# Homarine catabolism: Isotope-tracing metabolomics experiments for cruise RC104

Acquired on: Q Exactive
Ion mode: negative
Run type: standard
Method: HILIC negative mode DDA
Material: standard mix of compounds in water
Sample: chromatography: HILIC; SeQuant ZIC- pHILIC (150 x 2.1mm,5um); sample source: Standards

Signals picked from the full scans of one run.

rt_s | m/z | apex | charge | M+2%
414 | 337.0154 | 2.0e4 | - | -
414 | 219.0132 | 1.6e4 | - | -
414 | 139.9165 | 1.2e4 | - | -
416 | 212.0169 | 4.0e4 | - | -
416 | 61.0362 | 3.9e4 | - | -
416 | 172.9862 | 2.5e4 | - | -
417 | 93.0082 | 3.1e4 | - | -
417 | 315.0336 | 2.5e4 | - | -
417 | 225.0887 | 1.4e4 | - | -
417 | 278.9512 | 1.2e4 | - | -
418 | 241.9904 | 2.7e4 | - | -
418 | 95.0602 | 1.6e4 | - | -
418 | 61.0047 | 1.3e4 | - | -
419 | 159.0667 | 6.2e4 | - | -
419 | 157.0510 | 5.8e4 | - | -
419 | 146.0713 | 4.1e4 | - | -
419 | 96.0554 | 4.0e4 | - | -
419 | 215.0030 | 3.8e4 | - | -
419 | 175.0104 | 3.7e4 | - | -
419 | 198.0780 | 3.5e4 | - | -
419 | 146.0350 | 2.6e4 | - | -
419 | 160.0507 | 2.6e4 | - | -
419 | 134.0223 | 2.2e4 | - | -
419 | 136.0272 | 1.9e4 | - | -
419 | 200.0934 | 1.8e4 | - | -
419 | 191.0932 | 1.6e4 | - | -
419 | 164.0820 | 1.6e4 | - | -
419 | 89.0132 | 1.4e4 | - | -
419 | 129.0182 | 1.2e4 | - | -
419 | 190.0726 | 1.1e4 | - | -
419 | 210.0777 | 1.1e4 | - | -
421 | 133.0508 | 7.0e4 | - | -
421 | 118.0399 | 6.3e4 | - | -
421 | 186.0777 | 5.0e4 | - | -
421 | 175.0617 | 4.3e4 | - | -
421 | 61.0359 | 3.8e4 | - | -
421 | 149.0459 | 3.3e4 | - | -
421 | 121.0395 | 3.0e4 | - | -
421 | 161.0823 | 2.2e4 | - | -
421 | 135.0553 | 2.1e4 | - | -
421 | 161.0459 | 2.0e4 | - | -
421 | 162.0776 | 1.9e4 | - | -
421 | 185.0825 | 1.7e4 | - | -
421 | 160.0620 | 1.6e4 | - | -
421 | 190.9880 | 1.2e4 | - | -
421 | 171.1018 | 1.1e4 | - | -
422 | 122.0348 | 5.7e4 | - | -
422 | 147.0666 | 5.2e4 | - | -
422 | 95.0238 | 5.1e4 | - | -
422 | 216.0885 | 2.9e4 | - | -
422 | 187.0618 | 2.4e4 | - | -
422 | 202.0728 | 2.2e4 | - | -
422 | 152.0455 | 2.1e4 | - | -
422 | 165.0771 | 2.1e4 | - | -
422 | 154.9464 | 2.0e4 | - | -
422 | 116.0242 | 2.0e4 | - | -
422 | 236.9978 | 2.0e4 | - | -
422 | 166.0613 | 1.9e4 | - | -
422 | 212.9791 | 1.9e4 | - | -
422 | 164.0456 | 1.7e4 | - | -
422 | 212.0258 | 1.7e4 | - | -
422 | 294.9034 | 1.4e4 | - | -
422 | 203.0930 | 1.2e4 | - | -
423 | 211.2803 | 4.2e4 | - | -
423 | 94.0034 | 1.4e4 | - | -
423 | 94.0366 | 1.2e4 | - | -
423 | 230.9806 | 1.2e4 | - | -
424 | 61.0019 | 1.7e4 | - | -
426 | 166.9565 | 3.9e4 | - | -
426 | 281.9831 | 1.7e4 | - | -
427 | 76.9868 | 2.5e4 | - | -
427 | 104.0241 | 1.8e4 | - | -
427 | 107.0368 | 1.6e4 | - | -
427 | 244.9055 | 1.5e4 | - | -
427 | 84.0272 | 1.3e4 | - | -
427 | 158.0714 | 1.2e4 | - | -
427 | 125.0708 | 1.1e4 | - | -
428 | 248.9730 | 1.2e4 | - | -
428 | 138.0298 | 1.1e4 | - | -
428 | 251.0315 | 1.1e4 | - | -
430 | 105.9882 | 6.7e4 | - | -
430 | 80.0105 | 4.7e4 | - | -
430 | 142.9621 | 1.4e4 | - | -
431 | 61.9980 | 2.4e4 | - | -
431 | 92.9277 | 1.4e4 | - | -
431 | 145.9696 | 1.1e4 | - | -
433 | 135.0347 | 1.1e4 | - | -
433 | 117.0545 | 1.1e4 | - | -
434 | 84.0442 | 1.2e4 | - | -
434 | 212.3610 | 1.2e4 | - | -
435 | 225.9428 | 1.4e4 | - | -
435 | 114.9005 | 1.1e4 | - | -
437 | 228.9315 | 4.2e4 | - | -
437 | 206.0462 | 2.5e4 | - | -
437 | 211.9122 | 2.4e4 | - | -
437 | 125.8984 | 1.2e4 | - | -
437 | 262.9074 | 1.2e4 | - | -
437 | 262.9036 | 1.1e4 | - | -
438 | 211.0665 | 1.5e4 | - | -
439 | 167.9517 | 1.2e4 | - | -
439 | 182.9547 | 1.1e4 | - | -
440 | 61.0098 | 1.3e4 | - | -
442 | 211.2805 | 5.0e4 | - | -
442 | 212.8727 | 5.0e4 | - | -
442 | 272.0186 | 1.5e4 | - | -
442 | 112.0392 | 1.3e4 | - | -
442 | 95.9843 | 1.1e4 | - | -
442 | 273.9167 | 1.1e4 | - | -
443 | 212.1325 | 3.6e4 | - | -
443 | 134.0712 | 3.2e4 | - | -
443 | 94.0034 | 1.7e4 | - | -
444 | 133.0509 | 6.6e4 | - | -
444 | 159.0667 | 5.6e4 | - | -
444 | 138.0662 | 5.0e4 | - | -
444 | 65.9972 | 3.7e4 | - | -
444 | 119.0239 | 2.6e4 | - | -
444 | 110.0428 | 2.4e4 | - | -
444 | 61.0257 | 2.0e4 | - | -
444 | 95.0602 | 1.7e4 | - | -
444 | 330.0496 | 1.2e4 | - | -
444 | 84.0190 | 1.1e4 | - | -
446 | 98.0347 | 1.5e4 | - | -
446 | 121.0588 | 1.2e4 | - | -
447 | 162.9591 | 6.3e4 | - | -
447 | 101.9796 | 3.1e4 | - | -
447 | 189.0774 | 2.8e4 | - | -
447 | 61.0029 | 2.1e4 | - | -
447 | 127.0501 | 1.8e4 | - | -
447 | 225.0887 | 1.6e4 | - | -
448 | 121.0283 | 2.6e4 | - | -
448 | 164.0344 | 1.7e4 | - | -
448 | 125.8987 | 1.2e4 | - | -
450 | 147.0666 | 5.9e4 | - | -
450 | 144.0556 | 4.1e4 | - | -
450 | 210.0779 | 2.8e4 | - | -
450 | 150.0299 | 2.2e4 | - | -
450 | 164.0820 | 2.2e4 | - | -
450 | 190.0727 | 2.2e4 | - | -
450 | 173.0460 | 2.1e4 | - | -
450 | 158.0715 | 1.7e4 | - | -
450 | 161.0460 | 1.7e4 | - | -
450 | 184.0621 | 1.6e4 | - | -
450 | 158.0462 | 1.6e4 | - | -
450 | 151.0502 | 1.5e4 | - | -
450 | 203.0931 | 1.4e4 | - | -
450 | 160.0619 | 1.4e4 | - | -
450 | 174.0776 | 1.3e4 | - | -
450 | 117.0446 | 1.2e4 | - | -
451 | 175.0617 | 3.8e4 | - | -
451 | 99.9245 | 2.6e4 | - | -
451 | 62.9841 | 1.9e4 | - | -
451 | 164.0456 | 1.5e4 | - | -
451 | 174.0664 | 1.1e4 | - | -
451 | 115.0024 | 1.1e4 | - | -
452 | 211.2807 | 4.7e4 | - | -
452 | 172.0096 | 2.4e4 | - | -
452 | 211.9131 | 1.8e4 | - | -
452 | 150.0274 | 1.8e4 | - | -
452 | 212.0255 | 1.5e4 | - | -
452 | 132.0189 | 1.4e4 | - | -
452 | 87.0187 | 1.3e4 | - | -
452 | 98.9656 | 1.2e4 | - | -
454 | 162.0664 | 4.4e4 | - | -
454 | 165.0773 | 2.6e4 | - | -
454 | 200.0934 | 2.0e4 | - | -
454 | 216.0885 | 1.9e4 | - | -
454 | 228.0884 | 1.8e4 | - | -
454 | 183.0669 | 1.7e4 | - | -
454 | 108.0384 | 1.7e4 | - | -
454 | 191.0932 | 1.7e4 | - | -
454 | 212.1230 | 1.6e4 | - | -
454 | 243.0998 | 1.6e4 | - | -
454 | 162.0776 | 1.6e4 | - | -
454 | 92.0322 | 1.3e4 | - | -
454 | 156.9386 | 1.1e4 | - | -
455 | 61.0019 | 1.7e4 | - | -
455 | 211.0619 | 1.1e4 | - | -
456 | 176.8165 | 2.3e4 | - | -
456 | 202.0728 | 1.9e4 | - | -
456 | 123.0188 | 1.8e4 | - | -
456 | 89.0132 | 1.8e4 | - | -
456 | 117.0194 | 1.5e4 | - | -
456 | 134.8650 | 1.5e4 | - | -
458 | 108.0555 | 3.0e4 | - | -
458 | 172.0620 | 3.0e4 | - | -
458 | 82.0479 | 1.3e4 | - | -
458 | 61.0082 | 1.3e4 | - | -
458 | 151.0616 | 1.2e4 | - | -
458 | 194.9052 | 1.1e4 | - | -
460 | 68.0129 | 5.7e4 | - | -
460 | 107.0238 | 4.5e4 | - | -
460 | 66.0085 | 3.6e4 | - | -
460 | 212.0183 | 3.5e4 | - | -
460 | 63.9913 | 2.9e4 | - | -
460 | 161.0824 | 2.1e4 | - | -
460 | 115.0501 | 1.8e4 | - | -
460 | 139.9165 | 1.2e4 | - | -
460 | 141.9653 | 1.2e4 | - | -
462 | 61.0157 | 4.8e4 | - | -
462 | 94.9917 | 3.9e4 | - | -
462 | 69.0081 | 1.4e4 | - | -
462 | 84.0272 | 1.3e4 | - | -
462 | 413.0228 | 1.3e4 | - | -
462 | 84.0191 | 1.1e4 | - | -
462 | 84.0442 | 1.1e4 | - | -
463 | 329.0424 | 2.0e4 | - | -
463 | 61.0100 | 1.3e4 | - | -
464 | 61.0165 | 4.3e4 | - | -
464 | 368.0250 | 2.6e4 | - | -
464 | 390.0197 | 2.6e4 | - | -
464 | 408.0176 | 2.3e4 | - | -
464 | 225.0888 | 1.9e4 | - | -
464 | 156.0557 | 1.8e4 | - | -
464 | 78.9656 | 1.3e4 | - | -
466 | 61.0360 | 4.5e4 | - | -
466 | 212.3614 | 1.6e4 | - | -
467 | 292.1919 | 1.4e4 | - | -
467 | 325.1842 | 1.2e4 | - | -
468 | 96.9343 | 2.5e4 | - | -
471 | 61.0023 | 1.9e4 | - | -
471 | 133.9840 | 1.2e4 | - | -
471 | 77.9683 | 1.1e4 | - | -
472 | 157.0103 | 1.1e4 | - | -
474 | 116.0705 | 6.7e4 | - | -
474 | 201.0125 | 1.2e4 | - | -
474 | 117.0909 | 1.2e4 | - | -
475 | 96.9761 | 6.5e4 | - | -
475 | 178.0712 | 5.9e4 | - | -
475 | 355.1874 | 1.6e4 | - | -
475 | 383.1682 | 1.4e4 | - | -
475 | 170.9961 | 1.3e4 | - | -
475 | 212.0370 | 1.2e4 | - | -
475 | 174.0776 | 1.1e4 | - | -
477 | 118.0398 | 6.7e4 | - | -
477 | 61.0204 | 1.5e4 | - | -
477 | 61.0040 | 1.4e4 | - | -
477 | 96.9588 | 1.3e4 | - | -
478 | 157.0510 | 6.6e4 | - | -
478 | 144.0556 | 4.5e4 | - | -
478 | 175.0617 | 4.1e4 | - | -
478 | 108.0191 | 3.6e4 | - | -
478 | 198.0780 | 2.8e4 | - | -
478 | 133.0590 | 2.7e4 | - | -
478 | 173.0460 | 2.5e4 | - | -
478 | 190.0726 | 2.5e4 | - | -
478 | 184.0620 | 2.4e4 | - | -
478 | 119.0239 | 2.0e4 | - | -
478 | 174.0664 | 1.9e4 | - | -
478 | 210.0778 | 1.9e4 | - | -
478 | 89.0132 | 1.7e4 | - | -
478 | 162.0776 | 1.7e4 | - | -
478 | 185.0825 | 1.4e4 | - | -
478 | 92.0322 | 1.1e4 | - | -
479 | 211.2805 | 3.8e4 | - | -
479 | 150.0411 | 2.2e4 | - | -
479 | 200.0934 | 1.1e4 | - | -
480 | 350.0716 | 4.3e4 | - | -
480 | 306.0694 | 3.9e4 | - | -
480 | 132.9832 | 3.0e4 | - | -
480 | 160.0143 | 1.4e4 | - | -
480 | 62.9841 | 1.4e4 | - | -
482 | 125.9896 | 3.0e4 | - | -
482 | 144.9567 | 2.7e4 | - | -
482 | 533.1863 | 1.6e4 | - | -
482 | 98.0347 | 1.6e4 | - | -
482 | 351.0670 | 1.5e4 | - | -
482 | 183.0669 | 1.5e4 | - | -
482 | 156.9385 | 1.2e4 | - | -
483 | 267.0864 | 2.8e4 | - | -
483 | 392.0881 | 2.0e4 | - | -
483 | 298.9565 | 1.6e4 | - | -
483 | 160.9484 | 1.6e4 | - | -
483 | 322.0470 | 1.2e4 | - | -
484 | 96.9761 | 6.5e4 | - | -
484 | 288.0714 | 4.5e4 | - | -
484 | 212.0180 | 3.7e4 | - | -
484 | 204.9632 | 2.9e4 | - | -
484 | 61.0036 | 1.3e4 | - | -
485 | 272.9720 | 2.6e4 | - | -
485 | 329.0852 | 1.9e4 | - | -
485 | 414.0699 | 1.9e4 | - | -
485 | 95.0602 | 1.4e4 | - | -
487 | 146.9723 | 5.8e4 | - | -
487 | 106.9796 | 4.6e4 | - | -
487 | 418.1023 | 4.5e4 | 1 | -
487 | 164.9704 | 4.4e4 | - | -
487 | 79.9561 | 3.6e4 | - | -
487 | 122.9746 | 2.6e4 | - | -
487 | 161.0297 | 1.3e4 | - | -
488 | 71.0126 | 3.0e4 | - | -
488 | 211.7871 | 1.2e4 | - | -
489 | 180.9481 | 2.0e4 | - | -
489 | 311.1686 | 1.6e4 | - | -
489 | 270.9356 | 1.5e4 | - | -
489 | 112.9980 | 1.3e4 | - | -
491 | 212.0168 | 3.9e4 | - | -
491 | 186.9651 | 2.6e4 | - | -
491 | 139.0502 | 1.3e4 | - | -
491 | 98.9325 | 1.3e4 | - | -
492 | 188.0921 | 2.0e4 | - | -
492 | 204.9125 | 1.6e4 | - | -
492 | 94.0366 | 1.3e4 | - | -
492 | 82.0479 | 1.1e4 | - | -
494 | 216.0885 | 1.5e4 | - | -
494 | 134.8650 | 1.3e4 | - | -
495 | 131.0351 | 7.0e4 | - | -
495 | 355.0993 | 4.3e4 | - | -
495 | 235.9532 | 3.0e4 | - | -
495 | 161.8839 | 1.1e4 | - | -
496 | 332.0836 | 1.7e4 | - | -
496 | 212.0324 | 1.1e4 | - | -
498 | 83.0125 | 2.0e4 | - | -
498 | 123.0269 | 1.2e4 | - | -
498 | 206.9366 | 1.2e4 | - | -
498 | 254.0643 | 1.2e4 | - | -
499 | 212.1309 | 4.0e4 | - | -
499 | 212.2374 | 2.8e4 | - | -
499 | 92.9277 | 1.5e4 | - | -
500 | 105.9347 | 3.5e4 | - | -
500 | 134.8638 | 2.3e4 | - | -
500 | 314.0731 | 1.7e4 | - | -
500 | 119.9777 | 1.5e4 | - | -
500 | 157.0107 | 1.2e4 | - | -
500 | 312.9017 | 1.1e4 | - | -
500 | 140.0454 | 1.1e4 | - | -
501 | 142.0499 | 4.7e4 | - | -
501 | 80.0105 | 3.6e4 | - | -
501 | 314.0856 | 2.3e4 | - | -
501 | 123.0188 | 1.8e4 | - | -
501 | 135.0301 | 1.6e4 | - | -
501 | 87.0187 | 1.1e4 | - | -
503 | 354.0654 | 1.7e4 | - | -
503 | 276.0463 | 1.2e4 | - | -
504 | 98.0235 | 3.5e4 | - | -
504 | 87.0074 | 2.4e4 | - | -
504 | 156.0558 | 2.1e4 | - | -
504 | 216.0884 | 1.8e4 | - | -
504 | 136.8620 | 1.5e4 | - | -
504 | 173.0461 | 1.4e4 | - | -
504 | 77.9683 | 1.2e4 | - | -
504 | 61.0205 | 1.1e4 | - | -
506 | 103.9189 | 5.2e4 | - | -
506 | 96.9588 | 1.5e4 | - | -
506 | 110.0235 | 1.5e4 | - | -
506 | 114.9366 | 1.2e4 | - | -
507 | 132.8667 | 5.0e4 | - | -
507 | 94.9917 | 4.9e4 | - | -
507 | 159.8859 | 2.5e4 | - | -
507 | 160.9484 | 1.5e4 | - | -
507 | 228.9315 | 1.5e4 | - | -
507 | 194.9389 | 1.3e4 | - | -
507 | 95.0602 | 1.1e4 | - | -
509 | 161.0460 | 2.2e4 | - | -
509 | 150.0298 | 1.6e4 | - | -
509 | 184.0622 | 1.2e4 | - | -
510 | 212.0181 | 3.6e4 | - | -
510 | 212.1330 | 2.2e4 | - | -
510 | 114.9005 | 2.1e4 | - | -
510 | 206.0462 | 1.6e4 | - | -
510 | 280.9054 | 1.4e4 | - | -
510 | 225.9429 | 1.2e4 | - | -
511 | 107.9329 | 2.6e4 | - | -
511 | 134.0461 | 1.8e4 | - | -
513 | 222.9108 | 1.6e4 | - | -
514 | 104.9268 | 1.4e4 | - | -
514 | 204.0124 | 1.2e4 | - | -
514 | 88.0027 | 1.1e4 | - | -
515 | 171.1382 | 1.7e4 | - | -
515 | 132.0192 | 1.5e4 | - | -
515 | 326.0607 | 1.3e4 | - | -
516 | 282.0580 | 6.0e4 | - | -
516 | 284.0815 | 4.3e4 | - | -
516 | 211.9113 | 3.1e4 | - | -
516 | 62.9841 | 1.5e4 | - | -
516 | 125.8988 | 1.4e4 | - | -
516 | 135.0665 | 1.1e4 | - | -
516 | 129.0546 | 1.1e4 | - | -
518 | 61.0042 | 1.2e4 | - | -
518 | 340.0483 | 1.2e4 | - | -
519 | 131.0351 | 5.5e4 | - | -
519 | 107.0367 | 1.4e4 | - | -
519 | 348.0297 | 1.3e4 | - | -
519 | 146.0543 | 1.1e4 | - | -
519 | 200.9530 | 1.1e4 | - | -
521 | 100.0391 | 6.6e4 | - | -
521 | 211.2801 | 4.6e4 | - | -
521 | 304.0525 | 2.3e4 | - | -
521 | 182.0299 | 1.9e4 | - | -
522 | 264.0600 | 4.5e4 | - | -
522 | 362.0306 | 1.5e4 | - | -
522 | 135.0347 | 1.2e4 | - | -
523 | 119.9777 | 1.5e4 | - | -
525 | 212.3615 | 1.3e4 | - | -
526 | 163.0616 | 5.9e4 | - | -
527 | 182.9548 | 1.9e4 | - | -
527 | 183.0669 | 1.5e4 | - | -
527 | 174.0663 | 1.4e4 | - | -
527 | 122.0712 | 1.2e4 | - | -
527 | 164.0819 | 1.2e4 | - | -
527 | 125.8991 | 1.1e4 | - | -
